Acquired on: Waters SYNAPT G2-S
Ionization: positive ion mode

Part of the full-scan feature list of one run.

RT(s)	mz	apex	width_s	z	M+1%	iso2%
631	201.111	3.3e2	28	-	-	-
631	299.111	2.6e2	68	-	-	-
631	361.243	2.4e2	50	-	-	-
631	165.139	2.3e2	71	-	-	-
631	134.097	1.9e2	40	-	-	-
631	703.538	1.7e2	19	-	-	-
631	259.096	1.3e2	15	-	-	-
631	356.284	1.3e2	39	-	-	-
634	485.381	8.0e2	19	-	-	-
634	343.131	4.6e2	47	-	-	-
634	633.434	3.1e2	28	-	-	-
634	421.237	3.1e2	31	-	-	-
634	233.153	2.0e2	34	-	-	-
634	329.208	1.5e2	36	-	-	-
634	132.082	1.2e2	28	-	-	-
634	234.221	1.1e2	36	-	-	-
639	578.523	1.3e3	63	-	-	-
639	151.097	3.8e2	16	-	-	-
639	325.198	3.2e2	104	-	-	-
639	304.300	2.9e2	83	-	-	-
639	164.106	2.5e2	76	-	-	-
639	397.327	2.1e2	24	-	-	-
639	281.137	1.9e2	28	-	-	-
639	758.229	1.6e2	36	-	-	-
639	184.113	1.4e2	32	-	-	-
639	137.070	1.3e2	16	-	-	-
642	311.127	1.2e3	16	-	-	-
642	684.201	2.0e2	39	-	-	-
642	405.173	1.9e2	34	-	-	-
642	473.348	1.5e2	24	-	-	-
647	605.398	3.5e2	19	-	-	-
647	359.204	2.5e2	78	-	-	-
647	368.427	2.2e2	71	-	-	-
647	200.238	2.0e2	94	-	-	-
647	269.209	1.7e2	66	-	-	-
647	360.362	1.6e2	24	-	-	-
647	252.121	1.6e2	34	-	-	-
647	159.101	1.5e2	24	-	-	-
647	263.123	1.3e2	28	-	-	-
647	150.067	1.1e2	47	-	-	-
